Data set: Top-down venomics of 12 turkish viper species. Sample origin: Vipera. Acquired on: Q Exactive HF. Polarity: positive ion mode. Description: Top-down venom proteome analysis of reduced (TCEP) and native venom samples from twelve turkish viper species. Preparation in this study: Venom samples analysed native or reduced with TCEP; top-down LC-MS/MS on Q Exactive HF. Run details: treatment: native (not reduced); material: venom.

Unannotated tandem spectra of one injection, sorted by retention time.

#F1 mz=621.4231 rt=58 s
| mz | norm. int. |
| :--- | :--- |
| 74.0971 | 100 |
| 83.9709 | 6 |
| 89.0266 | 6 |
| 147.1857 | 13 |
| 183.1625 | 75 |
| 184.1659 | 13 |
| 185.1595 | 14 |
| 219.0653 | 14 |
| 219.0667 | 28 |
| 219.0684 | 52 |
| 219.0702 | 43 |
| 219.0740 | 9 |
| 219.0957 | 9 |
| 219.0981 | 20 |
| 219.1004 | 11 |
| 219.1018 | 9 |
| 303.3288 | 13 |
| 303.3313 | 11 |
| 374.0998 | 6 |
| 500.6984 | 6 |
| 550.0370 | 7 |
| 601.2501 | 6 |

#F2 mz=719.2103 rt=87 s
| mz | norm. int. |
| :--- | :--- |
| 132.9874 | 19 |
| 216.0246 | 2 |
| 226.0688 | 9 |
| 318.0562 | 2 |
| 336.0666 | 100 |
| 337.0701 | 13 |
| 354.0773 | 4 |
| 389.1409 | 4 |
| 406.1322 | 5 |
| 540.1304 | 12 |
| 541.1337 | 3 |
| 719.2096 | 2 |

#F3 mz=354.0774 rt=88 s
| mz | norm. int. |
| :--- | :--- |
| 62.9825 | 7 |
| 73.0475 | 5 |
| 91.0579 | 20 |
| 104.0087 | 8 |
| 104.9927 | 17 |
| 110.0717 | 2 |
| 132.9874 | 100 |
| 133.9908 | 3 |
| 144.0397 | 3 |
| 146.0190 | 11 |
| 172.0346 | 9 |
| 216.0245 | 18 |
| 226.0688 | 11 |
| 244.0793 | 29 |
| 245.0826 | 2 |
| 285.0098 | 9 |
| 336.0667 | 11 |
| 354.0773 | 12 |

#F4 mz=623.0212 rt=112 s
| mz | norm. int. |
| :--- | :--- |
| 212.9707 | 3 |
| 219.0813 | 3 |
| 230.9813 | 10 |
| 230.9984 | 5 |
| 248.9918 | 10 |
| 256.9776 | 12 |
| 273.9919 | 22 |
| 274.9882 | 100 |
| 275.9915 | 4 |
| 292.0023 | 8 |
| 292.9987 | 38 |
| 298.0042 | 3 |
| 344.9937 | 4 |
| 368.9936 | 4 |
| 394.9728 | 3 |
| 411.9871 | 14 |
| 412.9834 | 74 |
| 413.9866 | 6 |
| 429.9978 | 16 |
| 430.9941 | 79 |
| 431.9976 | 7 |
| 454.0100 | 6 |

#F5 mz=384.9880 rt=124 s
| mz | norm. int. |
| :--- | :--- |
| 116.9666 | 42 |
| 156.9977 | 81 |
| 182.9770 | 100 |
| 183.0134 | 23 |
| 184.9926 | 17 |
| 197.0290 | 28 |
| 199.0083 | 12 |
| 200.9875 | 15 |
| 207.0134 | 25 |
| 208.9926 | 11 |
| 210.9719 | 17 |
| 223.0083 | 74 |
| 225.0239 | 85 |
| 227.0031 | 13 |
| 241.0188 | 52 |
| 248.9875 | 21 |
| 251.0032 | 51 |
| 266.9980 | 34 |
| 269.0137 | 14 |
| 276.9824 | 14 |
| 294.9930 | 18 |
| 338.9828 | 12 |

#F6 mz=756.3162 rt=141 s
| mz | norm. int. |
| :--- | :--- |
| 70.0658 | 18 |
| 87.0559 | 6 |
| 187.0716 | 7 |
| 195.1130 | 5 |
| 213.0871 | 3 |
| 213.1234 | 3 |
| 221.1035 | 4 |
| 226.0824 | 5 |
| 227.1027 | 3 |
| 230.1137 | 48 |
| 244.0930 | 6 |
| 249.0984 | 12 |
| 284.0879 | 3 |
| 301.1144 | 4 |
| 303.3297 | 6 |
| 310.1398 | 12 |
| 323.1351 | 4 |
| 327.1664 | 100 |
| 328.1697 | 9 |
| 341.1457 | 3 |
| 364.1616 | 10 |
| 413.1303 | 3 |

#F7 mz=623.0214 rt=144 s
| mz | norm. int. |
| :--- | :--- |
| 70.0658 | 5 |
| 186.9915 | 5 |
| 205.0021 | 5 |
| 217.2509 | 12 |
| 217.2527 | 49 |
| 217.2550 | 15 |
| 217.2563 | 10 |
| 230.9814 | 10 |
| 230.9985 | 7 |
| 248.9919 | 10 |
| 256.9777 | 11 |
| 273.9919 | 18 |
| 274.9882 | 100 |
| 292.0024 | 10 |
| 292.9988 | 37 |
| 298.0042 | 5 |
| 303.3307 | 19 |
| 411.9871 | 12 |
| 412.9836 | 79 |
| 429.9982 | 14 |
| 430.9942 | 100 |
| 454.0099 | 8 |

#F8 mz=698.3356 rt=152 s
| mz | norm. int. |
| :--- | :--- |
| 70.0658 | 24 |
| 72.0814 | 16 |
| 116.0709 | 67 |
| 215.1392 | 65 |
| 216.1425 | 5 |
| 217.1867 | 3 |
| 217.1889 | 4 |
| 217.1955 | 2 |
| 217.1967 | 3 |
| 240.0979 | 3 |
| 245.1133 | 100 |
| 246.1166 | 7 |
| 303.3297 | 2 |

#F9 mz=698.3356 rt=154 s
| mz | norm. int. |
| :--- | :--- |
| 70.0658 | 27 |
| 72.0815 | 18 |
| 116.0710 | 68 |
| 117.0743 | 4 |
| 215.1392 | 61 |
| 216.1426 | 6 |
| 227.1028 | 3 |
| 240.0980 | 4 |
| 245.1134 | 100 |
| 246.1167 | 11 |
| 303.3306 | 6 |
| 508.1623 | 4 |

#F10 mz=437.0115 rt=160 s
| mz | norm. int. |
| :--- | :--- |
| 70.0658 | 7 |
| 88.9787 | 14 |
| 106.9891 | 11 |
| 132.9874 | 13 |
| 147.0029 | 12 |
| 156.9874 | 23 |
| 172.9995 | 7 |
| 200.9772 | 7 |
| 208.9733 | 9 |
| 218.9878 | 6 |
| 219.0892 | 6 |
| 219.0906 | 14 |
| 219.0926 | 8 |
| 236.9982 | 26 |
| 243.9877 | 14 |
| 244.9841 | 59 |
| 261.9982 | 27 |
| 262.9947 | 100 |
| 263.9979 | 6 |
| 280.9580 | 5 |
| 303.3304 | 6 |
| 437.0111 | 29 |

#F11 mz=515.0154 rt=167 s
| mz | norm. int. |
| :--- | :--- |
| 74.0971 | 16 |
| 184.9926 | 22 |
| 203.0031 | 30 |
| 217.1281 | 13 |
| 217.1302 | 60 |
| 217.1322 | 9 |
| 217.1338 | 12 |
| 217.1354 | 16 |
| 217.1369 | 27 |
| 217.1382 | 32 |
| 217.1394 | 19 |
| 243.0345 | 23 |
| 251.0031 | 27 |
| 254.9980 | 45 |
| 268.0174 | 9 |
| 269.0136 | 100 |
| 297.0087 | 30 |
| 303.3304 | 21 |
| 322.9879 | 12 |
| 340.9984 | 81 |
| 341.0458 | 13 |
| 359.0089 | 11 |

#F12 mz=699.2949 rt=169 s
| mz | norm. int. |
| :--- | :--- |
| 70.0658 | 25 |
| 87.0559 | 3 |
| 116.0709 | 16 |
| 133.0610 | 6 |
| 185.1649 | 2 |
| 213.1235 | 100 |
| 213.1598 | 2 |
| 214.1268 | 8 |
| 216.0980 | 2 |
| 226.0824 | 11 |
| 227.0664 | 6 |
| 244.0929 | 30 |
| 244.1656 | 6 |
| 303.3293 | 7 |
| 358.1358 | 5 |
| 382.1360 | 2 |
| 470.1517 | 4 |
| 487.1780 | 2 |

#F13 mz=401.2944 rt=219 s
| mz | norm. int. |
| :--- | :--- |
| 70.0658 | 7 |
| 74.0971 | 100 |
| 75.1004 | 4 |
| 84.0814 | 8 |
| 86.0970 | 11 |
| 110.0717 | 3 |
| 120.0811 | 3 |
| 129.1025 | 2 |
| 133.0610 | 3 |
| 142.1228 | 3 |
| 147.1857 | 3 |
| 175.1190 | 2 |
| 183.1625 | 11 |
| 217.1380 | 3 |
| 217.1395 | 6 |
| 217.1416 | 20 |
| 217.1452 | 5 |
| 217.1467 | 6 |
| 217.1483 | 8 |
| 217.1496 | 10 |
| 217.1508 | 7 |
| 303.3311 | 5 |

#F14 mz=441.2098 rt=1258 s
| mz | norm. int. |
| :--- | :--- |
| 62.9108 | 1 |
| 74.0971 | 1 |
| 80.9484 | 2 |
| 120.0329 | 1 |
| 121.0180 | 1 |
| 177.8043 | 1 |
| 218.9201 | 1 |
| 219.0101 | 4 |
| 219.0117 | 10 |
| 243.9822 | 1 |
| 249.8534 | 1 |
| 262.1722 | 1 |
| 283.3109 | 1 |
| 301.1778 | 1 |
| 303.3289 | 2 |
| 303.3316 | 1 |
| 313.1624 | 1 |
| 348.9538 | 1 |
| 369.1521 | 5 |
| 415.2490 | 1 |
| 423.1739 | 1 |
| 441.2096 | 100 |

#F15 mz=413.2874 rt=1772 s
| mz | norm. int. |
| :--- | :--- |
| 71.0863 | 1 |
| 74.0971 | 2 |
| 80.9485 | 2 |
| 82.9455 | 2 |
| 89.0603 | 1 |
| 90.9772 | 1 |
| 91.0579 | 1 |
| 195.8633 | 1 |
| 216.0246 | 1 |
| 278.1283 | 1 |
| 297.1499 | 1 |
| 301.1412 | 1 |
| 303.3293 | 12 |
| 303.3321 | 2 |
| 344.9767 | 1 |
| 367.3195 | 1 |
| 413.2875 | 100 |

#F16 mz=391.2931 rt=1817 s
| mz | norm. int. |
| :--- | :--- |
| 74.0971 | 7 |
| 80.9485 | 6 |
| 196.9799 | 4 |
| 303.3287 | 18 |
| 303.3315 | 16 |
| 345.2878 | 100 |
| 346.2910 | 15 |
| 391.2932 | 28 |

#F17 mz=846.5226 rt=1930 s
| mz | norm. int. |
| :--- | :--- |
| 77.0523 | 3 |
| 158.9641 | 2 |
| 219.0578 | 7 |
| 219.0595 | 11 |
| 303.3306 | 4 |
| 693.4761 | 100 |
| 694.4796 | 23 |

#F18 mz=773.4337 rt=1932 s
| mz | norm. int. |
| :--- | :--- |
| 73.0291 | 4 |
| 74.0971 | 3 |
| 77.0523 | 3 |
| 90.9772 | 3 |
| 217.8597 | 14 |
| 217.8618 | 7 |
| 217.8633 | 5 |
| 217.8650 | 4 |
| 217.8666 | 8 |
| 217.8679 | 9 |
| 217.8691 | 5 |
| 226.9518 | 3 |
| 303.3289 | 4 |
| 693.4762 | 100 |
| 694.4796 | 30 |

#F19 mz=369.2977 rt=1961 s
| mz | norm. int. |
| :--- | :--- |
| 75.0267 | 6 |
| 91.0579 | 4 |
| 93.0371 | 9 |
| 116.0529 | 100 |
| 117.0525 | 5 |
| 117.0563 | 5 |
| 118.0498 | 2 |
| 134.0633 | 28 |
| 219.0704 | 4 |
| 219.0721 | 4 |
| 369.2975 | 72 |

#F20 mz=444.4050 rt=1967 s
| mz | norm. int. |
| :--- | :--- |
| 73.0290 | 6 |
| 73.0475 | 16 |
| 74.0971 | 100 |
| 75.1004 | 4 |
| 80.9485 | 7 |
| 89.0603 | 9 |
| 91.0579 | 42 |
| 114.0737 | 4 |
| 149.0451 | 7 |
| 158.9642 | 3 |
| 161.1328 | 3 |
| 167.0556 | 16 |
| 202.9621 | 13 |
| 204.1311 | 3 |
| 220.9728 | 9 |
| 225.0431 | 8 |
| 303.3307 | 14 |
| 342.9971 | 9 |
| 359.0285 | 47 |
| 360.0279 | 5 |
| 427.2961 | 3 |
| 427.3031 | 14 |

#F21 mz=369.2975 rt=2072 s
| mz | norm. int. |
| :--- | :--- |
| 75.0267 | 5 |
| 91.0579 | 4 |
| 93.0371 | 10 |
| 116.0529 | 99 |
| 117.0525 | 4 |
| 117.0563 | 3 |
| 134.0634 | 22 |
| 285.0099 | 2 |
| 306.2792 | 2 |
| 369.2976 | 100 |

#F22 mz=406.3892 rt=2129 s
| mz | norm. int. |
| :--- | :--- |
| 57.0706 | 5 |
| 64.9781 | 3 |
| 71.0862 | 4 |
| 74.0971 | 100 |
| 80.9484 | 9 |
| 82.9454 | 7 |
| 89.0603 | 13 |
| 133.0861 | 4 |
| 180.0281 | 3 |
| 219.0929 | 10 |
| 219.0941 | 27 |
| 219.0959 | 25 |
| 238.9517 | 3 |
| 252.9204 | 3 |
| 280.9621 | 8 |
| 303.3297 | 12 |
| 332.3310 | 8 |
| 333.3342 | 3 |
| 360.3237 | 21 |
| 361.3268 | 4 |
| 388.3393 | 42 |
| 389.3426 | 11 |

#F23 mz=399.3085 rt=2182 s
| mz | norm. int. |
| :--- | :--- |
| 71.0862 | 1 |
| 73.0291 | 1 |
| 74.0971 | 1 |
| 80.9485 | 3 |
| 90.9772 | 1 |
| 109.1016 | 1 |
| 196.9800 | 2 |
| 216.9996 | 11 |
| 217.0017 | 4 |
| 217.0033 | 2 |
| 217.0049 | 2 |
| 217.0065 | 3 |
| 217.0080 | 5 |
| 217.0093 | 6 |
| 217.0105 | 3 |
| 238.9517 | 1 |
| 280.9622 | 1 |
| 287.0892 | 1 |
| 303.3289 | 3 |
| 303.3316 | 1 |
| 311.2946 | 1 |
| 399.3083 | 100 |

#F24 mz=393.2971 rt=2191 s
| mz | norm. int. |
| :--- | :--- |
| 62.9824 | 2 |
| 64.9781 | 2 |
| 67.0550 | 2 |
| 71.0862 | 2 |
| 80.9484 | 7 |
| 81.0933 | 1 |
| 82.9454 | 4 |
| 89.0602 | 4 |
| 129.9877 | 2 |
| 133.0859 | 2 |
| 194.8231 | 1 |
| 196.9799 | 12 |
| 197.9833 | 2 |
| 236.9722 | 1 |
| 279.0417 | 1 |
| 281.1724 | 8 |
| 281.9303 | 1 |
| 303.3294 | 36 |
| 303.3321 | 5 |
| 305.0745 | 1 |
| 347.0960 | 2 |
| 393.2975 | 100 |

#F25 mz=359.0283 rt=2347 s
| mz | norm. int. |
| :--- | :--- |
| 73.0475 | 20 |
| 91.0579 | 100 |
| 92.0575 | 20 |
| 93.0547 | 20 |
| 219.0827 | 9 |
| 219.0844 | 19 |
| 219.0865 | 57 |
| 219.0901 | 14 |
| 219.1135 | 6 |
| 219.1153 | 12 |
| 219.1167 | 32 |
| 219.1179 | 35 |
| 219.1193 | 15 |
| 219.1209 | 9 |
| 219.1242 | 6 |
| 286.0096 | 11 |
| 287.0066 | 19 |
| 288.0062 | 36 |
| 288.0100 | 9 |
| 303.3285 | 9 |
| 303.3311 | 18 |
| 305.0173 | 6 |
